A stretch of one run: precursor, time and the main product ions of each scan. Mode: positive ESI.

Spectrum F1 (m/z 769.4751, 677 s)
1) 769.476(999)
2) 767.458(188)
3) 489.235(167)
4) 325.213(134)
5) 467.253(125)
6) 170.979(50)
7) 767.530(45)
8) 468.258(32)
9) 490.241(29)
10) 326.213(24)
11) 433.210(21)
12) 211.011(19)
13) 195.002(18)
14) 226.953(17)

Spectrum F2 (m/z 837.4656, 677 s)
1) 769.474(999)
2) 770.480(480)
3) 771.484(165)
4) 768.463(113)
5) 767.456(97)
6) 226.951(51)

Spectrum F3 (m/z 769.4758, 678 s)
1) 769.477(999)
2) 489.236(158)
3) 325.213(150)
4) 467.254(137)
5) 767.464(128)
6) 170.980(47)
7) 468.252(29)
8) 490.241(25)
9) 326.210(25)
10) 433.209(22)
11) 195.003(20)
12) 226.950(18)
13) 767.538(15)
14) 487.231(11)
15) 766.544(10)

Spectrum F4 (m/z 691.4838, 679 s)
1) 691.484(999)
2) 148.999(635)
3) 583.484(78)
4) 584.485(59)
5) 284.115(37)
6) 167.009(36)
7) 317.873(27)
8) 565.468(23)
9) 597.488(22)
10) 569.458(22)
11) 575.501(21)

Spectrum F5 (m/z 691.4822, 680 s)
1) 691.483(999)
2) 148.998(760)
3) 583.484(111)
4) 584.492(54)
5) 284.115(33)
6) 167.010(32)
7) 566.479(30)
8) 216.925(30)
9) 226.952(29)
10) 569.456(24)
11) 565.468(23)
12) 547.495(20)
13) 575.476(20)
14) 90.977(19)

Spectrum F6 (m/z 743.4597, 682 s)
1) 148.998(999)
2) 621.485(928)
3) 599.504(506)
4) 743.461(425)
5) 622.492(251)
6) 467.255(207)
7) 600.509(117)
8) 468.260(74)
9) 263.235(68)
10) 489.238(61)
11) 741.447(59)
12) 465.236(58)
13) 167.009(58)
14) 639.498(55)
15) 135.120(47)
16) 147.117(44)
17) 161.135(43)
18) 95.086(41)

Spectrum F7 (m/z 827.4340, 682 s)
1) 769.477(999)
2) 770.482(425)
3) 489.236(110)
4) 771.472(84)
5) 767.459(65)
6) 467.251(52)
7) 827.430(51)
8) 325.210(39)
9) 772.483(37)
10) 468.258(27)

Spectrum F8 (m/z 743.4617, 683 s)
1) 148.998(999)
2) 621.486(929)
3) 599.502(461)
4) 743.461(349)
5) 622.486(280)
6) 467.252(187)
7) 600.506(90)
8) 167.008(67)
9) 619.466(64)
10) 741.437(57)
11) 639.490(54)
12) 263.236(49)
13) 123.117(41)
14) 95.086(37)
15) 597.485(35)
16) 137.132(30)
17) 161.132(29)
18) 109.100(27)

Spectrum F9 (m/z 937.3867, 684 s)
1) 769.476(999)
2) 770.479(505)
3) 771.481(148)
4) 325.217(45)
5) 767.455(45)

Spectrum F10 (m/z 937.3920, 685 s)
1) 769.475(999)
2) 770.483(577)
3) 771.478(124)
4) 467.248(55)
5) 773.508(54)
6) 869.400(46)
7) 768.465(43)
8) 767.470(41)

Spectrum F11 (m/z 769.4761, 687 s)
1) 769.476(999)
2) 489.235(134)
3) 325.212(117)
4) 467.254(93)
5) 767.462(40)
6) 170.980(36)
7) 326.219(34)
8) 490.239(31)
9) 468.259(21)
10) 433.209(17)
11) 195.001(9)
12) 491.236(6)
13) 461.201(6)
14) 434.225(6)
15) 548.817(5)

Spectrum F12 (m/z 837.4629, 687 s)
1) 769.474(999)
2) 770.476(547)
3) 771.486(143)
4) 467.254(50)
5) 767.467(35)
6) 325.214(30)
7) 773.510(24)
8) 489.230(24)
9) 226.953(22)
10) 468.252(20)

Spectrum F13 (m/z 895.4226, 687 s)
1) 769.475(999)
2) 770.477(539)
3) 771.482(110)
4) 767.466(65)
5) 827.440(51)
6) 838.640(49)
7) 467.258(42)
8) 489.227(41)

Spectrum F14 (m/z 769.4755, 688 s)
1) 769.476(999)
2) 489.237(159)
3) 325.212(145)
4) 467.253(123)
5) 490.240(49)
6) 170.980(45)
7) 767.463(31)
8) 468.260(27)
9) 326.219(22)
10) 433.211(15)
11) 211.010(10)
12) 226.951(10)
13) 327.217(7)

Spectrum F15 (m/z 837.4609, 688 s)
1) 769.477(999)
2) 770.480(528)
3) 771.483(130)
4) 489.238(57)
5) 325.215(56)
6) 216.924(39)
7) 767.452(35)
8) 467.255(34)
9) 772.479(25)

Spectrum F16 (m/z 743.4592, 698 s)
1) 148.998(999)
2) 621.486(862)
3) 599.506(458)
4) 743.459(267)
5) 467.256(221)
6) 622.488(202)
7) 600.509(143)
8) 263.238(68)
9) 639.498(59)
10) 465.244(53)
11) 167.007(51)
12) 485.262(47)
13) 245.229(39)
14) 619.464(33)
15) 81.071(31)
16) 487.219(31)
17) 123.117(30)
18) 468.257(28)

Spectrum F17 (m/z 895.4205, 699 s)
1) 769.476(999)
2) 770.477(365)
3) 771.477(132)
4) 226.955(55)
5) 769.388(43)

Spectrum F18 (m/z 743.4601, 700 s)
1) 148.998(999)
2) 621.487(882)
3) 599.503(410)
4) 622.489(259)
5) 743.461(245)
6) 467.254(141)
7) 600.505(87)
8) 639.497(72)
9) 485.265(58)
10) 167.011(46)
11) 263.236(41)
12) 137.133(35)
13) 741.448(33)
14) 95.086(32)
15) 123.116(31)
16) 741.495(27)
17) 295.899(26)
18) 323.192(26)

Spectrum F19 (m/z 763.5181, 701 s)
1) 101.071(999)
2) 325.209(496)
3) 467.256(419)
4) 489.237(400)
5) 170.980(253)
6) 317.878(123)
7) 295.894(120)

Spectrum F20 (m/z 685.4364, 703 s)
1) 685.436(999)

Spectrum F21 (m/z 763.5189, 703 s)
1) 101.071(999)
2) 325.214(133)
3) 489.233(125)
4) 467.251(94)
5) 102.073(68)
6) 226.954(53)

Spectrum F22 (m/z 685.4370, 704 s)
1) 685.436(999)

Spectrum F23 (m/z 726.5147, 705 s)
1) 685.437(999)
2) 686.441(611)
3) 599.505(136)
4) 687.444(113)
5) 600.506(50)
6) 148.998(40)
7) 723.490(26)

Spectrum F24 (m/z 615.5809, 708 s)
1) 615.578(999)
2) 226.952(27)
3) 317.878(21)
4) 612.423(20)

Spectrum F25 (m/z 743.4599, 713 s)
1) 621.487(999)
2) 148.998(994)
3) 743.461(797)
4) 599.508(421)
5) 622.487(303)
6) 467.254(253)
7) 465.234(146)
8) 600.504(113)
9) 487.223(77)
10) 167.009(58)
11) 640.500(57)
12) 301.211(49)
13) 485.267(49)
14) 639.493(47)
15) 741.470(34)
16) 443.259(33)
17) 263.236(30)
18) 170.981(28)

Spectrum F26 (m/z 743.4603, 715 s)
1) 148.998(999)
2) 621.486(915)
3) 743.461(812)
4) 599.505(459)
5) 467.253(221)
6) 622.487(195)
7) 600.504(143)
8) 487.219(99)
9) 465.239(94)
10) 639.497(90)
11) 485.262(74)
12) 167.008(67)
13) 170.981(61)
14) 263.240(56)
15) 323.194(55)
16) 741.486(52)
17) 301.216(49)
18) 443.257(45)

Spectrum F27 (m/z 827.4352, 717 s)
1) 769.472(999)
2) 770.478(600)
3) 559.519(187)
4) 467.249(104)
5) 771.477(94)
6) 827.434(92)
7) 489.234(82)
8) 216.924(69)
9) 825.548(69)
10) 226.950(55)

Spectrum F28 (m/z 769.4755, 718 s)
1) 769.476(999)
2) 489.236(156)
3) 325.212(125)
4) 467.257(103)
5) 170.980(46)
6) 326.218(32)
7) 468.255(32)
8) 490.241(25)
9) 767.456(23)
10) 323.190(9)
11) 433.208(8)
12) 559.521(7)
13) 158.966(7)

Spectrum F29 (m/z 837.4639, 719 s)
1) 769.475(999)
2) 770.479(594)
3) 771.485(118)
4) 489.238(75)
5) 325.215(55)
6) 170.978(48)
7) 559.519(39)
8) 615.495(36)
9) 834.634(31)
10) 467.258(27)
11) 773.507(23)

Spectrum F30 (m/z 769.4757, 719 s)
1) 769.475(999)
2) 489.236(132)
3) 325.213(114)
4) 467.254(75)
5) 170.979(43)
6) 326.216(33)
7) 767.469(26)
8) 468.256(26)
9) 490.240(24)
10) 615.502(14)
11) 433.213(12)
12) 211.007(10)
13) 195.004(8)
14) 317.877(8)
15) 616.500(8)
16) 469.256(7)
17) 343.230(7)

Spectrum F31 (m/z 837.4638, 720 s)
1) 769.474(999)
2) 770.479(535)
3) 834.636(104)
4) 771.482(101)
5) 489.234(70)
6) 767.470(44)
7) 226.952(31)
8) 615.504(28)
9) 835.641(27)
10) 773.489(25)
11) 467.261(23)

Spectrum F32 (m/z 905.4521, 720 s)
1) 769.474(999)
2) 770.478(427)
3) 771.477(140)
4) 836.659(57)
5) 743.455(57)
6) 325.211(56)
7) 835.645(54)
8) 489.234(52)
9) 615.489(43)

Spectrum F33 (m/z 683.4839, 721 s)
1) 615.496(999)
2) 616.497(419)
3) 617.507(61)
4) 90.977(45)
5) 337.278(27)

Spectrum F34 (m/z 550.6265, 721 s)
1) 550.630(999)
2) 298.349(55)
3) 217.159(32)
4) 336.245(32)

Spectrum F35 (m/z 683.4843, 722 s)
1) 615.496(999)
2) 616.500(479)
3) 617.506(87)
4) 618.506(24)

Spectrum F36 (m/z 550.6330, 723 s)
1) 550.630(999)

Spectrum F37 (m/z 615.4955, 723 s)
1) 615.497(999)
2) 313.268(87)

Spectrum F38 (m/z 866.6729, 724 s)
1) 866.668(999)
2) 743.462(200)
3) 863.494(137)
4) 864.501(74)
5) 744.461(70)

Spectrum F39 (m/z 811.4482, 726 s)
1) 743.464(999)
2) 744.466(488)
3) 745.471(220)
4) 465.241(105)
5) 809.565(76)
6) 301.213(67)
7) 746.471(59)
8) 216.924(58)
9) 466.237(55)

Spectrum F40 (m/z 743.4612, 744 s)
1) 743.458(999)
2) 621.486(504)
3) 148.999(491)
4) 599.505(263)
5) 465.238(139)
6) 622.488(137)
7) 467.258(93)
8) 487.224(90)
9) 600.506(70)
10) 301.214(69)
11) 263.236(57)
12) 466.241(51)
13) 170.983(44)
14) 639.495(44)
15) 488.220(37)
16) 323.201(34)
17) 485.265(30)
18) 468.259(29)

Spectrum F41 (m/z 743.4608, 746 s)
1) 743.462(999)
2) 621.487(604)
3) 148.998(553)
4) 599.505(308)
5) 622.488(139)
6) 465.238(123)
7) 600.503(116)
8) 467.254(113)
9) 301.215(94)
10) 487.221(90)
11) 170.979(49)
12) 167.009(45)
13) 323.200(45)
14) 263.238(44)
15) 488.221(40)
16) 639.496(32)
17) 443.255(30)
18) 489.231(27)

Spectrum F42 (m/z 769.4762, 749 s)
1) 769.477(999)
2) 489.239(106)
3) 467.253(88)
4) 325.212(77)
5) 490.235(36)
6) 170.981(33)
7) 767.463(28)
8) 226.954(22)
9) 468.257(20)
10) 326.212(17)
11) 744.164(13)
12) 433.204(9)
13) 744.489(9)

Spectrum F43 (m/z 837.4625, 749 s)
1) 769.476(999)
2) 770.478(512)
3) 771.479(114)
4) 325.212(73)
5) 226.950(63)
6) 489.230(46)
7) 467.250(43)
8) 837.474(26)
9) 772.478(23)

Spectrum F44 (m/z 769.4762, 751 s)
1) 769.474(999)
2) 489.236(189)
3) 325.213(155)
4) 467.253(105)
5) 490.238(54)
6) 170.979(52)
7) 326.210(36)
8) 767.460(31)
9) 468.254(29)
10) 744.496(25)
11) 226.949(21)
12) 124.938(17)
13) 744.164(15)
14) 744.825(15)
15) 433.208(12)

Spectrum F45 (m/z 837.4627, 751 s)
1) 769.475(999)
2) 770.480(565)
3) 771.481(157)
4) 489.235(75)
5) 467.252(48)
6) 325.213(41)
7) 767.468(26)
8) 226.948(21)

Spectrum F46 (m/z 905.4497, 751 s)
1) 769.476(999)
2) 770.478(608)
3) 771.482(129)
4) 902.139(79)
5) 902.638(72)
6) 743.469(55)
7) 226.957(53)
8) 489.226(51)
9) 773.507(47)

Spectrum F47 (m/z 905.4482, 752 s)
1) 769.476(999)
2) 770.484(485)
3) 771.481(132)
4) 226.950(63)
5) 902.622(56)
6) 325.207(55)
7) 901.641(48)
8) 773.514(44)
9) 743.445(42)
10) 158.964(40)
11) 453.849(39)
12) 902.143(38)

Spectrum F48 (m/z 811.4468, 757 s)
1) 743.461(999)
2) 744.466(624)
3) 745.461(128)
4) 465.243(78)
5) 301.211(42)

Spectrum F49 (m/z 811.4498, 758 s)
1) 743.460(999)
2) 744.463(579)
3) 745.465(210)
4) 465.246(103)
5) 323.192(76)
6) 487.220(57)

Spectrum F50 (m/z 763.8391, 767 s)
1) 763.844(999)
2) 325.213(348)
3) 489.232(348)
4) 467.260(277)
5) 226.954(180)
6) 158.962(123)
7) 748.174(123)

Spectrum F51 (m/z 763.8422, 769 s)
1) 763.840(999)
2) 489.237(361)
3) 325.216(268)
4) 467.258(239)
5) 226.950(153)
6) 748.513(96)
7) 317.876(89)

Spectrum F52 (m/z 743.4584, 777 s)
1) 743.462(999)
2) 148.998(786)
3) 621.486(703)
4) 599.504(281)
5) 622.493(181)
6) 467.252(177)
7) 465.237(103)
8) 487.225(90)
9) 301.213(83)
10) 466.243(66)
11) 323.198(61)
12) 600.514(59)
13) 443.256(56)
14) 170.981(52)
15) 263.234(50)
16) 167.007(47)
17) 488.224(44)
18) 468.249(42)

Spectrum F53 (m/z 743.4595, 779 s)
1) 743.461(999)
2) 148.998(761)
3) 621.483(641)
4) 599.507(178)
5) 487.219(145)
6) 622.492(142)
7) 467.253(117)
8) 465.241(111)
9) 600.505(74)
10) 466.241(58)
11) 323.199(51)
12) 170.981(51)
13) 167.009(49)
14) 488.223(48)
15) 263.239(46)
16) 301.214(46)
17) 443.250(40)
18) 123.116(38)

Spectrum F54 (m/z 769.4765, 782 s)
1) 769.477(999)
2) 325.210(118)
3) 467.254(103)
4) 489.235(99)
5) 170.980(46)
6) 490.233(46)
7) 326.211(30)
8) 468.259(29)
9) 226.950(27)
10) 767.492(20)
11) 433.211(16)
12) 216.923(13)
13) 317.878(11)
14) 195.001(11)

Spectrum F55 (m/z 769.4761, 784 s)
1) 769.475(999)
2) 489.238(126)
3) 325.212(111)
4) 467.254(107)
5) 195.004(71)
6) 170.980(40)
7) 490.240(38)
8) 326.214(33)
9) 767.467(31)
10) 468.253(22)
11) 433.209(15)
12) 317.877(15)
13) 226.953(11)
14) 574.497(11)
15) 595.465(10)

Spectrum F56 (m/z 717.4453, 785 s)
1) 717.444(999)
2) 148.998(910)
3) 595.469(711)
4) 573.487(442)
5) 575.503(337)
6) 461.205(302)
7) 619.472(250)
8) 596.474(239)
9) 597.488(198)
10) 620.472(153)
11) 120.967(148)
12) 598.490(146)
13) 621.480(99)
14) 613.482(92)
15) 715.426(90)
16) 226.953(87)
17) 576.505(78)
18) 443.249(77)

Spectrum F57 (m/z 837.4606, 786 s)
1) 769.477(999)
2) 770.477(535)
3) 771.483(136)
4) 615.497(130)
5) 575.502(93)
6) 599.514(52)
7) 226.952(48)
8) 616.499(48)
9) 778.513(47)
10) 467.258(46)
11) 489.246(45)
12) 353.272(43)
13) 767.454(38)

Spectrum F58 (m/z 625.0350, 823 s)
1) 622.029(999)
2) 623.032(188)
3) 540.006(122)
4) 477.990(45)
5) 558.016(43)
6) 475.994(26)
7) 393.971(25)

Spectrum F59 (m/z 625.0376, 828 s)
1) 622.029(999)
2) 623.032(184)
3) 540.007(113)
4) 558.017(48)
5) 477.990(45)
6) 475.995(24)
7) 393.971(23)

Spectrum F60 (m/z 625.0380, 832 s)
1) 622.029(999)
2) 623.032(187)
3) 540.006(115)
4) 477.990(46)
5) 558.018(43)
6) 475.993(25)
7) 393.972(24)
8) 455.987(23)

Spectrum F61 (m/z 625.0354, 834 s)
1) 622.029(999)
2) 623.033(180)
3) 540.006(109)
4) 477.990(46)
5) 558.018(42)
6) 475.994(27)
7) 393.972(24)
8) 455.989(22)

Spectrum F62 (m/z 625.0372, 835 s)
1) 622.029(999)
2) 623.032(179)
3) 540.006(117)
4) 477.991(45)
5) 558.017(45)
6) 393.971(29)
7) 475.995(28)
8) 455.989(24)

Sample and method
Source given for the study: food metagenome
MS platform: maXis
Study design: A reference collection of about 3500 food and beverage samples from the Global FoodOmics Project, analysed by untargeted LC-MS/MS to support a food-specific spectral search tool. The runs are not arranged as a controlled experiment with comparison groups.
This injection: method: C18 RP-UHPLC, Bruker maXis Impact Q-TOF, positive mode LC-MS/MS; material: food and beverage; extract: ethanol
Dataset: Global Foodomics dataset 3500
